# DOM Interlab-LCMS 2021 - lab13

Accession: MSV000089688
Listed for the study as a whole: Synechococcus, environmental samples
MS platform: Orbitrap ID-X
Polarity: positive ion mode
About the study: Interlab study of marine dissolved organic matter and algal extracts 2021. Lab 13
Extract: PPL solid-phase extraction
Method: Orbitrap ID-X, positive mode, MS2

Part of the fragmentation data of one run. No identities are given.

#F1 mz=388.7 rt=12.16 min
> 33 % at m/z 81.2	95.2	289.5	303.5	321.5	321.6	339.6.
8–33 % at m/z 261.4	293.5	307.6.

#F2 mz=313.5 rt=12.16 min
> 33 % at m/z 207.3	249.4	281.5.
8–33 % at m/z 135.3	165.3	250.4	263.5	281.5	313.5.
≤ 8 % at m/z 245.4.

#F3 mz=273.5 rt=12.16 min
> 33 % at m/z 119.2	273.5.
8–33 % at m/z 105.2	133.2	143.2	161.3	173.5	245.4	255.4.
≤ 8 % at m/z 131.2.

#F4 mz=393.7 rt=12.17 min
> 33 % at m/z 393.6	393.7.
8–33 % at m/z 109.2	195.3.
≤ 8 % at m/z 89.1	107.2	173.5	173.5	301.5	319.5.

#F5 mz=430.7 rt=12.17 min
> 33 % at m/z 120.2	199.3	299.5	303.5	349.6	363.6	381.6	399.6.
8–33 % at m/z 109.2	430.7.

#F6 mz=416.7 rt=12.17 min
> 33 % at m/z 289.5	317.5	335.6	349.6.
8–33 % at m/z 299.5	307.5	321.6	336.6	367.6	399.6.

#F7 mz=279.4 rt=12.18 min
> 33 % at m/z 219.3	279.4.
8–33 % at m/z 201.2	279.5.
≤ 8 % at m/z 67.1	81.2	95.2	109.2	149.2	247.4.

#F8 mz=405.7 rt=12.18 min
> 33 % at m/z 405.7.
8–33 % at m/z 149.2	405.6.
≤ 8 % at m/z 81.2	95.2	107.2	109.2	127.2	171.2	229.4.

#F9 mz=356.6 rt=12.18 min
> 33 % at m/z 121.2	227.4.
8–33 % at m/z 89.1	133.2	165.3	173.5	228.4.
≤ 8 % at m/z 93.2	139.2	147.2.

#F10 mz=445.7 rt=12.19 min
> 33 % at m/z 400.7	445.7.
8–33 % at m/z 173.5	199.3	200.3	299.5	300.5	397.7	445.7	445.7.

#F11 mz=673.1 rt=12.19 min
> 33 % at m/z 145.2.
8–33 % at m/z 274.5	673.1.
≤ 8 % at m/z 87.1	89.1	133.2	146.2	173.5	203.3	673.0.

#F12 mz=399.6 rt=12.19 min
> 33 % at m/z 199.3	299.5.
8–33 % at m/z 83.2	99.1	101.2	143.2	300.5	399.6.
≤ 8 % at m/z 142.3	200.3.

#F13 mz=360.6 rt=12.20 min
> 33 % at m/z 215.4	233.4	265.5	279.5	311.5.
8–33 % at m/z 81.2	95.2	109.2	135.3	261.4.

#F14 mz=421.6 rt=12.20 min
> 33 % at m/z 421.7.
8–33 % at m/z 147.1	221.3	321.5.
≤ 8 % at m/z 203.2	322.5.

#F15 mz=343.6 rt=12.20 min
> 33 % at m/z 67.1	81.2	95.2	109.2	135.3	215.4	233.4	261.4	265.5	279.5.

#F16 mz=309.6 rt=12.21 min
> 33 % at m/z 69.1	71.2	81.2	83.2	95.2	97.2	109.2	111.2	123.2	250.5.

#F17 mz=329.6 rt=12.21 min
> 33 % at m/z 169.3	229.4	270.5.
8–33 % at m/z 81.2	95.2	109.2	135.3	246.4	247.4	265.4.

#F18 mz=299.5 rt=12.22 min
> 33 % at m/z 57.1	95.2	121.2	147.3	203.4	221.4	249.4	267.5	285.5.
8–33 % at m/z 199.3.

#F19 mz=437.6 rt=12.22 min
> 33 % at m/z 308.6	392.7	437.7	437.7.
8–33 % at m/z 198.3	210.4	239.4	248.5	420.7	437.6.

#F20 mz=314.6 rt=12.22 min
> 33 % at m/z 130.3	282.5	314.6.
8–33 % at m/z 95.2	173.5	254.5	264.5	282.5	283.5.
≤ 8 % at m/z 81.2.

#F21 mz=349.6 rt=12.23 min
> 33 % at m/z 275.5	317.5	349.6	349.6.
8–33 % at m/z 81.2	83.2	89.1	95.2	109.2	151.2.

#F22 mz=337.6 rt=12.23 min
> 33 % at m/z 137.2	139.2	305.5.
8–33 % at m/z 81.2	95.2	121.2	173.5	197.3	277.5	287.5.

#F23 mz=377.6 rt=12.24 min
> 33 % at m/z 243.4	377.6.
8–33 % at m/z 93.2	117.2	121.2	139.2	173.5	185.3	336.6	377.6.

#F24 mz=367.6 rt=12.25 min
> 33 % at m/z 303.5	307.5	327.5	335.6	367.6	367.6.
8–33 % at m/z 95.2	109.2	275.5	367.6.

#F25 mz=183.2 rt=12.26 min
> 33 % at m/z 60.0	114.1	119.1	142.1.
8–33 % at m/z 57.0	101.1	132.1	142.1	155.1	173.5.

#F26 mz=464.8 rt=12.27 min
> 33 % at m/z 125.2	153.2	173.5	415.7	429.7	447.7	464.8.
8–33 % at m/z 95.2	121.2	464.7.

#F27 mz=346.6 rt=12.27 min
> 33 % at m/z 283.5.
8–33 % at m/z 111.2	209.4	237.4	265.4	284.5	297.5.
≤ 8 % at m/z 95.2	109.2	191.4.

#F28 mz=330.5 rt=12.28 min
> 33 % at m/z 169.3	229.4.
8–33 % at m/z 135.3	186.3	246.4	263.5	266.4	270.5	284.5	330.6.

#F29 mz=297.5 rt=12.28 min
> 33 % at m/z 81.2	95.2	109.2	111.2	209.4	237.4	265.4	283.5.
8–33 % at m/z 107.2	121.2.

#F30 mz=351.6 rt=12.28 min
> 33 % at m/z 351.6.
8–33 % at m/z 109.2	259.4	287.4	319.5	351.6.
≤ 8 % at m/z 81.2	95.2	109.2	319.5.

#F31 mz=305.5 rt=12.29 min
> 33 % at m/z 274.5.
8–33 % at m/z 161.3	162.3	246.4.
≤ 8 % at m/z 95.2	119.2	133.2	134.2	137.2	275.4.

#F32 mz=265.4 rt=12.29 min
> 33 % at m/z 67.1	81.2	95.2	109.2	111.2.
8–33 % at m/z 93.2	107.2	121.2	133.2	265.4.

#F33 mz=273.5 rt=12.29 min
> 33 % at m/z 161.3	273.5.
8–33 % at m/z 105.2	107.2	119.2	133.2	145.2	153.2	173.5	245.4.

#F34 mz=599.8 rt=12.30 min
> 33 % at m/z 251.3	291.4.
8–33 % at m/z 252.3	263.3	292.4	349.5.
≤ 8 % at m/z 173.5	350.5	599.9.

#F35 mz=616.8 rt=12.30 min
> 33 % at m/z 251.3	291.4.
8–33 % at m/z 292.4	349.5	599.8.
≤ 8 % at m/z 252.3	263.3	350.5	585.9	617.0.

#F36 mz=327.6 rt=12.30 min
> 33 % at m/z 81.2	95.2	109.2	121.2	173.5	277.5	295.5	327.5	327.7.
8–33 % at m/z 69.1.

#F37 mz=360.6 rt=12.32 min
> 33 % at m/z 95.2	215.4	233.4	265.5	311.5.
8–33 % at m/z 81.2	135.3	261.4	279.5	297.5.

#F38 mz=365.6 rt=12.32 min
> 33 % at m/z 365.6.
8–33 % at m/z 365.6.
≤ 8 % at m/z 69.1	81.2	109.2	123.2	135.3	173.5	333.5	333.6.

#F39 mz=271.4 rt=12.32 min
> 33 % at m/z 151.2	230.5	271.4	271.5.
8–33 % at m/z 58.1	109.2	123.2	133.2	211.4	271.4.

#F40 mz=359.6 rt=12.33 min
> 33 % at m/z 95.2	97.2	125.2	189.3	203.3	233.4	265.5	279.5	297.5	311.5.

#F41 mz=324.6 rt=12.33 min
> 33 % at m/z 138.3	324.6.
8–33 % at m/z 81.2	95.2	109.2	121.2	126.2	173.5	275.5	293.5.

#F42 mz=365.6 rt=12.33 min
> 33 % at m/z 365.6	365.6.
8–33 % at m/z 89.1	349.6.
≤ 8 % at m/z 81.2	95.2	109.2	195.3	333.5	333.6.

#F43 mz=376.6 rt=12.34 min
> 33 % at m/z 125.2	189.3	203.3	345.6.
8–33 % at m/z 83.2	97.2	111.2	139.2	217.4	335.6.

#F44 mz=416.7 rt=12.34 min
> 33 % at m/z 307.5	317.5	335.6	349.6	367.6	385.6.
8–33 % at m/z 229.4	243.4	289.5	336.6.

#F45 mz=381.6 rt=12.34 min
> 33 % at m/z 381.6.
8–33 % at m/z 349.6	381.6.
≤ 8 % at m/z 81.2	95.2	109.2	121.2	133.2	135.3	331.6.

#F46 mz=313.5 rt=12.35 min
> 33 % at m/z 263.5.
8–33 % at m/z 235.4	264.5	281.5.
≤ 8 % at m/z 81.2	95.2	217.4	227.4	245.4	299.5.

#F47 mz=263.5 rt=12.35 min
> 33 % at m/z 235.4	263.4	263.5.
8–33 % at m/z 81.2	93.2	95.2	107.2	121.2	179.3	217.4.

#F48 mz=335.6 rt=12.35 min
> 33 % at m/z 335.6.
8–33 % at m/z 109.2	335.6.
≤ 8 % at m/z 69.1	81.2	95.2	107.2	111.2	303.5	317.6.

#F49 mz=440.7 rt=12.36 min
> 33 % at m/z 149.2	163.2	243.4	257.4.
8–33 % at m/z 105.1	125.2	203.3.
≤ 8 % at m/z 97.2	164.2	244.4.

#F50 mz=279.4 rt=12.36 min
> 33 % at m/z 149.2	219.3	279.4.
8–33 % at m/z 201.2.
≤ 8 % at m/z 57.1	81.2	95.2	247.4	279.5	279.5.

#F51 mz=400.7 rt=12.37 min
> 33 % at m/z 120.2.
8–33 % at m/z 71.2	81.2	95.2	109.2	125.2	135.3	251.4	307.6	335.6.

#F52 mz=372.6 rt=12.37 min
> 33 % at m/z 81.2	95.2	121.2	273.5	287.5	291.5	305.5	323.5	372.7.
8–33 % at m/z 255.4.

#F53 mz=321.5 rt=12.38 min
> 33 % at m/z 263.5	291.5.
8–33 % at m/z 69.1	95.2	207.3	217.4	235.4	292.5.
≤ 8 % at m/z 161.3	221.4.

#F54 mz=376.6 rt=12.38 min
> 33 % at m/z 129.1	185.3.
8–33 % at m/z 81.2	83.2	117.2	173.5	195.4	243.4	259.4	275.5.

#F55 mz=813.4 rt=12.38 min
> 33 % at m/z 313.6	314.6	455.8	553.1.
8–33 % at m/z 239.5	315.6	540.8	541.8	552.1	554.1.

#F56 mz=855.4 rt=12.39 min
> 33 % at m/z 173.5.
8–33 % at m/z 133.2	173.5	247.4	268.6	291.5	542.4	762.7	839.4	855.4.

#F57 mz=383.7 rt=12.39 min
> 33 % at m/z 383.6.
8–33 % at m/z 69.1	81.2	95.2	109.2	121.2	333.6	335.6.
≤ 8 % at m/z 343.5	383.8.

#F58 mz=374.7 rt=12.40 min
> 33 % at m/z 81.2	95.2	109.2	123.2	187.3	279.5	325.6	374.7.
8–33 % at m/z 173.5	201.3.

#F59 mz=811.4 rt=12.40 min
> 33 % at m/z 89.1	133.2	173.5	291.5	811.4.
8–33 % at m/z 177.3	247.5	292.5	794.3	795.3.

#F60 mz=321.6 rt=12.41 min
> 33 % at m/z 97.2	233.4	289.5.
8–33 % at m/z 93.2	95.2	163.2	177.3	191.3	290.5	321.6.

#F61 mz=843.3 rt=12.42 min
> 33 % at m/z 227.4	245.4	313.6	314.6	483.8	484.9.
8–33 % at m/z 173.5	189.3	228.4	246.4.

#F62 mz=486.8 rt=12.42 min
> 33 % at m/z 486.7.
8–33 % at m/z 81.2	95.2	109.2	121.2	133.2	135.3	173.5	173.5	469.7.

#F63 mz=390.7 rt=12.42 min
> 33 % at m/z 81.2	149.2	349.6.
8–33 % at m/z 93.2	95.2	109.2	121.2	155.3	187.3	291.5.

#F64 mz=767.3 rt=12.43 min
> 33 % at m/z 89.1	133.2	291.5	750.2	767.3.
8–33 % at m/z 131.2	173.5	177.3	247.5	751.3.

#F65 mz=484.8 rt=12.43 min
> 33 % at m/z 89.1	179.3	313.6.
8–33 % at m/z 95.2	109.2	133.2	173.5	283.5	484.8	485.0.

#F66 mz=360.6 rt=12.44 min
> 33 % at m/z 279.5	297.5.
8–33 % at m/z 209.4	251.4	261.4	280.5	298.5	311.5.
≤ 8 % at m/z 95.2	283.5.

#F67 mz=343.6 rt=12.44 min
> 33 % at m/z 209.4	279.5	295.5	297.5.
8–33 % at m/z 81.2	95.2	109.2	251.4	261.4	277.5.

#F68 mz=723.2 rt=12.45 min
> 33 % at m/z 89.1	133.2	173.5	247.5	291.5	706.2	723.2.
8–33 % at m/z 87.1	177.3	707.2.

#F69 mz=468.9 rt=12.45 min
> 33 % at m/z 89.1	133.2	283.5.
8–33 % at m/z 177.3	239.4	284.5	451.8	468.8.
≤ 8 % at m/z 195.3	468.9.

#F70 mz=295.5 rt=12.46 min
> 33 % at m/z 235.4	263.5	295.5.
8–33 % at m/z 81.2	95.2	109.2	123.2	151.3	217.4	277.5.

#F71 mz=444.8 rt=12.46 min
> 33 % at m/z 120.2	159.2	363.6	395.7	427.7.
8–33 % at m/z 95.2	109.2	317.6	326.6	345.6.

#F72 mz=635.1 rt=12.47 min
> 33 % at m/z 89.1	133.2	247.5	291.5	618.0	619.0	635.1.
8–33 % at m/z 121.2	173.5	177.3.

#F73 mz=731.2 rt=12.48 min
> 33 % at m/z 145.2.
8–33 % at m/z 731.2.
≤ 8 % at m/z 85.1	87.1	95.1	109.2	146.2	146.8	146.9	173.5.

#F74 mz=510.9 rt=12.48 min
> 33 % at m/z 313.6.
8–33 % at m/z 83.2	95.2	109.2	239.5	314.6	331.6	332.6.
≤ 8 % at m/z 71.2	81.2.

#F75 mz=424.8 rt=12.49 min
> 33 % at m/z 89.1	133.2	239.4.
8–33 % at m/z 240.4.
≤ 8 % at m/z 130.2	151.2	177.3	195.3	407.7.

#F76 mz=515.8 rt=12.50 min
> 33 % at m/z 515.8.
8–33 % at m/z 95.2	109.2	133.2	294.4	515.8.
≤ 8 % at m/z 121.2	467.7	498.7	499.8.

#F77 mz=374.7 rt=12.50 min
> 33 % at m/z 275.5	279.5	293.5	325.6.
8–33 % at m/z 81.2	95.2	109.2	229.4	247.5	280.5.

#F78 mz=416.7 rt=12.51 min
> 33 % at m/z 317.5	349.6.
8–33 % at m/z 137.2	173.5	275.5	289.5	307.5	318.5	350.6	416.7.

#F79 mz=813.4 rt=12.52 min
> 33 % at m/z 313.6	552.1.
8–33 % at m/z 239.5	314.6	539.8	553.1.
≤ 8 % at m/z 173.5	173.5	465.7	540.8.

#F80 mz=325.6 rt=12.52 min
> 33 % at m/z 247.5	293.5	325.6.
8–33 % at m/z 69.1	79.1	81.2	95.2	109.2	111.2	275.5.

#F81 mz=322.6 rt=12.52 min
> 33 % at m/z 89.1	151.2.
8–33 % at m/z 71.2	85.2	133.2	192.3	290.5	291.5	322.6.
≤ 8 % at m/z 164.3.

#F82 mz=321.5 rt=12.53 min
> 33 % at m/z 71.2	151.2	191.3	192.3	205.3	261.4	289.5	290.5	321.5	321.6.

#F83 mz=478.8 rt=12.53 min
> 33 % at m/z 369.6	370.6	478.8.
8–33 % at m/z 121.2	351.6	437.7	443.7	443.7	461.7	478.8.

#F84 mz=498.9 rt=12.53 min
> 33 % at m/z 89.1	133.2	481.9	482.9.
8–33 % at m/z 71.2	85.2	177.3	283.5	327.5	498.9.

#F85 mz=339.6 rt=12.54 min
> 33 % at m/z 69.1	81.2	95.2	97.2	109.2	111.2	121.2	279.5	289.5	307.5.

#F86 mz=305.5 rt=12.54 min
> 33 % at m/z 71.2	89.1	151.2	273.5	305.6.
8–33 % at m/z 59.1	81.2	85.2	119.2	305.5.

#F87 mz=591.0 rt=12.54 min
> 33 % at m/z 89.1	133.2	247.5	291.5	574.0	575.0	591.0.
8–33 % at m/z 121.2	165.3	177.3.

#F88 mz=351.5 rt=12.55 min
> 33 % at m/z 115.2	173.5	319.5	351.5	351.6.
8–33 % at m/z 107.2	109.2	113.2	301.5	319.5.

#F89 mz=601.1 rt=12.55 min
> 33 % at m/z 89.1	133.2	415.7.
8–33 % at m/z 177.3	416.7	600.9	601.1.
≤ 8 % at m/z 87.1	109.2	221.4.

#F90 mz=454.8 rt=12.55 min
> 33 % at m/z 89.1	133.2	283.5	437.8.
8–33 % at m/z 71.2	85.2	163.2	177.3	243.5	438.8.

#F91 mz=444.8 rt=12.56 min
> 33 % at m/z 317.6	345.6	363.6	377.6	395.7.
8–33 % at m/z 81.2	95.2	109.2	364.6	396.7.

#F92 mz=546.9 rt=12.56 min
> 33 % at m/z 89.1	121.2	133.2	291.5	403.6	529.9	530.9	546.9.
8–33 % at m/z 165.3	247.5.

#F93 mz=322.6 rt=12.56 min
> 33 % at m/z 71.2	89.1	151.2	164.3	192.3	203.3	290.5	322.6.
8–33 % at m/z 99.2	125.2.

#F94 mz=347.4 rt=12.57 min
> 33 % at m/z 347.4.
8–33 % at m/z 347.6.
≤ 8 % at m/z 69.1	95.2	173.5	237.4	251.4	315.5	332.4	347.6.

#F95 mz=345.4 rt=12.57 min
> 33 % at m/z 345.4.
8–33 % at m/z 278.5	296.5	304.6	345.5	345.6	345.7.
≤ 8 % at m/z 69.1	263.5	330.4.

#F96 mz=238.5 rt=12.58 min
> 33 % at m/z 138.3	238.5.
8–33 % at m/z 100.2	121.2.
≤ 8 % at m/z 69.1	82.1	93.2	95.2	173.5	173.5.

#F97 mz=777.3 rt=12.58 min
> 33 % at m/z 89.1	133.2	591.9	777.3.
8–33 % at m/z 87.1	173.5	173.5	177.3	221.4	592.9.

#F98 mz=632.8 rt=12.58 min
> 33 % at m/z 223.3	285.3	345.3	355.4	357.4	359.4	371.5	415.4	416.4	431.5.

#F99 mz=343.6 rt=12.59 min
> 33 % at m/z 279.5	297.5.
8–33 % at m/z 81.2	95.2	111.2	223.4	251.4	277.5	295.5	298.5.

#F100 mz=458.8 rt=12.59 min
> 33 % at m/z 89.1	121.2	133.2	315.5	441.8.
8–33 % at m/z 71.2	165.3	291.5	316.5	442.8.
